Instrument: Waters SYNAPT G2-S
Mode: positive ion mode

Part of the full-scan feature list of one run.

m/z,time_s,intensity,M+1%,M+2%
232.956,114,1.4e2,-,-
258.899,114,1.3e2,-,-
319.083,114,1.0e2,-,-
375.846,114,8.6e1,-,-
266.885,114,8.5e1,-,-
248.938,114,8.5e1,-,-
192.999,114,7.8e1,-,-
178.920,115,1.6e2,-,-
160.972,115,1.2e2,-,-
247.866,115,1.1e2,-,-
182.970,115,9.8e1,-,-
192.981,115,9.2e1,-,-
173.960,117,1.6e2,-,-
391.281,117,1.3e2,-,-
527.237,117,1.1e2,-,-
457.264,117,1.0e2,-,-
146.937,117,9.8e1,-,-
132.903,117,9.8e1,-,-
131.950,117,9.0e1,-,-
261.886,117,8.0e1,-,-
230.864,118,1.4e2,-,-
176.968,118,8.7e1,-,-
365.101,119,1.7e2,-,-
188.936,119,1.5e2,-,-
242.886,119,1.3e2,-,-
168.951,119,1.3e2,-,-
220.868,119,1.0e2,-,-
225.130,119,8.0e1,-,-
229.858,120,1.4e2,-,-
282.220,120,1.4e2,-,-
220.178,120,1.1e2,-,-
302.819,120,1.1e2,-,-
277.877,120,1.0e2,-,-
301.141,120,1.0e2,-,-
169.943,120,8.2e1,-,-
210.950,121,1.4e2,-,-
201.863,121,1.4e2,-,-
186.918,121,1.2e2,-,-
314.855,121,1.1e2,-,-
195.923,121,8.8e1,-,-
284.891,122,1.7e2,-,-
214.906,122,1.5e2,-,-
212.933,122,1.5e2,-,-
244.906,122,1.2e2,-,-
153.952,122,9.9e1,-,-
131.085,122,8.7e1,-,-
287.900,123,1.6e2,-,-
172.863,123,1.5e2,-,-
213.887,123,1.4e2,-,-
173.077,123,1.3e2,-,-
231.891,123,1.2e2,-,-
276.890,123,1.1e2,-,-
114.966,123,9.8e1,-,-
173.132,123,9.0e1,-,-
211.936,124,1.3e2,-,-
229.893,124,9.8e1,-,-
238.880,124,9.3e1,-,-
177.956,126,1.5e2,-,-
100.932,126,1.4e2,-,-
126.986,126,1.4e2,-,-
190.985,126,1.3e2,-,-
318.862,126,1.3e2,-,-
244.865,126,1.1e2,-,-
234.897,126,1.0e2,-,-
158.969,127,1.7e2,-,-
254.867,127,1.6e2,-,-
301.137,127,1.4e2,-,-
193.930,127,1.4e2,-,-
274.898,127,1.3e2,-,-
305.155,127,1.2e2,-,-
244.922,127,1.1e2,-,-
217.865,127,9.2e1,-,-
166.994,128,1.7e2,-,-
180.910,128,1.3e2,-,-
161.011,128,9.9e1,-,-
112.052,129,1.7e2,-,-
205.010,129,1.5e2,-,-
176.930,129,1.4e2,-,-
100.112,129,1.3e2,-,-
206.976,129,1.2e2,-,-
302.817,129,1.1e2,-,-
251.161,129,1.0e2,-,-
319.084,129,9.3e1,-,-
152.903,130,1.7e2,-,-
249.885,130,1.6e2,-,-
223.942,130,1.3e2,-,-
261.888,130,1.3e2,-,-
250.918,130,1.0e2,-,-
151.921,130,1.0e2,-,-
248.879,130,9.8e1,-,-
108.958,130,6.3e1,-,-
248.861,131,1.6e2,-,-
195.909,131,1.6e2,-,-
304.902,131,1.2e2,-,-
430.240,131,1.2e2,-,-
188.934,131,1.1e2,-,-
258.899,132,1.5e2,-,-
175.129,132,1.3e2,-,-
314.855,132,1.3e2,-,-
365.103,133,1.7e2,-,-
135.941,133,1.4e2,-,-
371.098,133,1.3e2,-,-
270.912,133,1.2e2,-,-
180.961,133,1.2e2,-,-
180.922,133,1.0e2,-,-
181.947,133,9.6e1,-,-
186.921,135,1.6e2,-,-
185.913,135,1.6e2,-,-
168.953,135,1.4e2,-,-
298.882,135,1.4e2,-,-
102.970,135,1.3e2,-,-
181.915,135,1.3e2,-,-
251.120,135,9.5e1,-,-
232.907,136,1.7e2,-,-
264.898,136,1.3e2,-,-
205.930,136,9.1e1,-,-
176.913,137,1.4e2,-,-
277.917,137,1.4e2,-,-
220.880,137,1.1e2,-,-
258.886,137,8.1e1,-,-
244.902,137,7.7e1,-,-
290.889,138,1.5e2,-,-
173.960,138,1.4e2,-,-
213.920,138,1.4e2,-,-
230.952,138,1.4e2,-,-
216.918,138,1.2e2,-,-
100.969,138,1.2e2,-,-
327.863,138,1.2e2,-,-
168.974,138,1.1e2,-,-
274.893,139,1.7e2,-,-
245.077,139,1.7e2,-,-
258.149,139,1.6e2,-,-
298.878,139,1.5e2,-,-
113.018,139,1.5e2,-,-
125.039,139,1.1e2,-,-
282.051,139,1.0e2,-,-
236.836,139,9.4e1,-,-
212.938,140,1.7e2,-,-
212.961,140,1.4e2,-,-
266.885,140,1.2e2,-,-
278.905,140,1.1e2,-,-
379.016,140,1.1e2,-,-
163.907,140,8.9e1,-,-
172.152,141,1.6e2,-,-
216.939,141,1.6e2,-,-
235.167,141,1.5e2,-,-
218.940,141,1.3e2,-,-
182.963,141,1.3e2,-,-
175.131,141,1.2e2,-,-
247.866,141,1.2e2,-,-
284.895,141,1.1e2,-,-
182.990,141,1.1e2,-,-
177.006,141,1.0e2,-,-
171.013,141,1.0e2,-,-
244.938,142,1.5e2,-,-
209.951,142,1.4e2,-,-
243.880,142,1.4e2,-,-
180.924,142,1.4e2,-,-
206.976,142,1.1e2,-,-
232.914,144,1.3e2,-,-
298.838,144,9.7e1,-,-
253.878,144,9.7e1,-,-
175.971,144,8.8e1,-,-
131.951,144,8.2e1,-,-
232.879,145,1.5e2,-,-
258.862,145,1.4e2,-,-
190.944,145,1.3e2,-,-
204.945,145,1.0e2,-,-
152.909,145,1.0e2,-,-
163.112,145,7.4e1,-,-
244.092,146,1.3e2,-,-
148.935,146,1.2e2,-,-
290.884,146,1.2e2,-,-
153.003,146,1.2e2,-,-
233.071,146,1.2e2,-,-
132.903,146,1.0e2,-,-
242.884,146,9.7e1,-,-
126.986,146,8.9e1,-,-
258.950,147,1.7e2,-,-
179.916,147,1.6e2,-,-
128.985,147,1.6e2,-,-
237.906,147,1.3e2,-,-
218.936,147,1.2e2,-,-
226.923,147,1.1e2,-,-
161.907,147,9.8e1,-,-
118.965,148,1.6e2,-,-
166.966,148,1.5e2,-,-
224.927,148,1.4e2,-,-
236.946,148,1.3e2,-,-
301.141,148,1.0e2,-,-
114.090,148,9.0e1,-,-
242.923,149,1.6e2,-,-
102.947,149,1.4e2,-,-
178.984,149,1.3e2,-,-
193.906,149,1.1e2,-,-
186.891,149,1.1e2,-,-
234.864,149,1.0e2,-,-
100.968,149,7.3e1,-,-
238.894,150,1.4e2,-,-
208.882,150,1.2e2,-,-
303.080,150,1.2e2,-,-
178.921,150,1.1e2,-,-
250.898,150,9.9e1,-,-
268.920,150,9.4e1,-,-
195.924,150,8.7e1,-,-
198.969,151,1.3e2,-,-
264.898,151,1.1e2,-,-
316.865,151,1.0e2,-,-
262.892,152,1.5e2,-,-
314.854,152,8.4e1,-,-
293.108,153,1.6e2,-,-
244.865,153,1.5e2,-,-
136.939,153,1.1e2,-,-
183.941,153,9.8e1,-,-
252.908,153,9.5e1,-,-
283.050,153,9.1e1,-,-
288.917,153,9.1e1,-,-
188.936,154,1.6e2,-,-
293.104,154,1.6e2,-,-
363.044,154,1.4e2,-,-
200.915,154,1.3e2,-,-
282.048,154,1.3e2,-,-
261.886,154,1.1e2,-,-
259.869,154,9.0e1,-,-
143.001,154,8.9e1,-,-
210.902,154,6.2e1,-,-
226.920,155,1.3e2,-,-
249.882,155,1.3e2,-,-
202.869,155,1.1e2,-,-
155.154,155,1.0e2,-,-
108.958,155,8.8e1,-,-
297.080,156,1.7e2,-,-
212.963,156,1.7e2,-,-
176.913,156,1.6e2,-,-
208.956,156,1.6e2,-,-
313.849,156,1.3e2,-,-
278.905,156,1.2e2,-,-
192.925,156,1.2e2,-,-
166.928,156,1.2e2,-,-
286.884,156,1.1e2,-,-
119.001,156,9.3e1,-,-
257.245,157,1.6e2,-,-
238.886,157,1.2e2,-,-
121.064,157,1.1e2,-,-
136.988,157,9.9e1,-,-
234.880,157,9.9e1,-,-
324.841,157,9.2e1,-,-
153.952,158,1.5e2,-,-
232.890,158,1.5e2,-,-
236.845,158,1.4e2,-,-
180.907,158,1.4e2,-,-
171.099,158,1.2e2,-,-
247.868,158,1.1e2,-,-
229.889,158,1.1e2,-,-
204.888,158,8.1e1,-,-
236.834,158,7.9e1,-,-
193.930,159,1.6e2,-,-
112.051,159,1.1e2,-,-
119.048,159,7.8e1,-,-
276.908,161,1.6e2,-,-
136.953,161,1.6e2,-,-
174.990,161,1.5e2,-,-
205.011,161,1.4e2,-,-
258.148,161,1.3e2,-,-
262.863,161,1.3e2,-,-
205.933,161,1.3e2,-,-
208.910,161,1.2e2,-,-
244.094,161,1.2e2,-,-
171.012,161,1.1e2,-,-
192.979,161,1.1e2,-,-
314.853,161,1.1e2,-,-
182.903,161,1.1e2,-,-
210.949,161,9.8e1,-,-
322.859,161,8.3e1,-,-
223.064,162,1.6e2,-,-
234.908,162,1.5e2,-,-
247.897,162,1.2e2,-,-
158.968,162,1.0e2,-,-
206.976,163,1.6e2,-,-
247.892,163,1.4e2,-,-
179.000,163,1.3e2,-,-
264.911,163,1.1e2,-,-
248.939,163,9.5e1,-,-
180.923,164,1.4e2,-,-
156.924,164,1.2e2,-,-
290.862,164,7.8e1,-,-
241.881,165,1.6e2,-,-
100.111,165,9.2e1,-,-
230.940,165,7.7e1,-,-
229.859,166,1.7e2,-,-
231.892,166,1.3e2,-,-
100.932,166,1.3e2,-,-
204.962,166,1.0e2,-,-
182.912,166,8.9e1,-,-
195.911,167,1.7e2,-,-
303.079,167,1.4e2,-,-
209.950,167,1.4e2,-,-
237.908,167,1.1e2,-,-
302.886,167,1.0e2,-,-
253.879,167,9.5e1,-,-
266.883,167,8.0e1,-,-
250.925,167,7.9e1,-,-
232.958,168,1.7e2,-,-
192.926,168,1.6e2,-,-
318.861,168,1.1e2,-,-
135.044,168,9.0e1,-,-
153.953,168,8.1e1,-,-
169.924,170,1.7e2,-,-
299.062,170,1.5e2,-,-
241.884,170,1.5e2,-,-
172.152,170,1.4e2,-,-
166.966,170,1.3e2,-,-
234.897,170,1.3e2,-,-
251.121,170,8.7e1,-,-
178.948,171,1.5e2,-,-
158.971,171,1.4e2,-,-
183.941,171,1.0e2,-,-
118.967,172,1.7e2,-,-
179.919,172,1.6e2,-,-
268.919,172,1.3e2,-,-
190.984,172,1.3e2,-,-
171.098,172,1.2e2,-,-
216.888,172,1.1e2,-,-
192.922,172,1.1e2,-,-
163.972,172,9.5e1,-,-
216.871,172,8.5e1,-,-
102.948,173,1.7e2,-,-
172.941,173,1.6e2,-,-
134.919,173,1.6e2,-,-
261.887,173,1.3e2,-,-
183.193,173,1.3e2,-,-
234.883,173,1.2e2,-,-
262.893,173,1.2e2,-,-
256.886,173,1.2e2,-,-
114.091,173,1.0e2,-,-
258.864,173,8.4e1,-,-
168.954,174,1.6e2,-,-
119.001,174,1.3e2,-,-
294.915,174,1.2e2,-,-
188.936,174,1.2e2,-,-
254.888,174,1.1e2,-,-
208.939,174,9.8e1,-,-
133.921,174,9.6e1,-,-
244.881,175,1.5e2,-,-
189.987,175,1.5e2,-,-
175.130,175,1.3e2,-,-
251.160,175,1.2e2,-,-
226.924,175,1.1e2,-,-
169.922,176,1.3e2,-,-
242.885,176,1.3e2,-,-
212.998,176,1.1e2,-,-
300.296,176,1.0e2,-,-
287.905,177,1.4e2,-,-
213.886,177,1.4e2,-,-
218.935,177,1.4e2,-,-
195.948,177,1.2e2,-,-
527.240,177,1.1e2,-,-
180.925,177,1.1e2,-,-
178.999,177,9.3e1,-,-
266.885,177,9.0e1,-,-
212.963,179,1.7e2,-,-
236.878,179,1.5e2,-,-
130.962,179,1.4e2,-,-
301.137,179,1.3e2,-,-
199.942,179,1.2e2,-,-
244.931,180,1.6e2,-,-
237.905,180,1.3e2,-,-
176.915,180,1.3e2,-,-
173.005,180,1.2e2,-,-
220.177,180,1.2e2,-,-
172.920,180,1.1e2,-,-
193.906,180,1.1e2,-,-
151.920,180,1.0e2,-,-
320.896,180,9.8e1,-,-
202.872,181,1.7e2,-,-
180.959,181,1.6e2,-,-
260.915,181,1.6e2,-,-
250.895,181,1.2e2,-,-
236.842,181,1.2e2,-,-
233.071,181,1.1e2,-,-
381.074,181,1.1e2,-,-
255.872,181,9.1e1,-,-
226.894,181,7.8e1,-,-
183.097,182,1.7e2,-,-
232.957,182,1.7e2,-,-
176.981,182,1.6e2,-,-
284.892,182,1.5e2,-,-
224.926,182,1.5e2,-,-
193.927,182,1.2e2,-,-
160.014,182,1.0e2,-,-
145.965,182,9.4e1,-,-
121.064,182,9.4e1,-,-
243.877,183,1.6e2,-,-
234.899,183,1.5e2,-,-
235.169,183,1.2e2,-,-
297.080,183,1.2e2,-,-
242.922,183,1.1e2,-,-
245.098,183,8.9e1,-,-
295.835,184,1.6e2,-,-
244.865,184,1.5e2,-,-
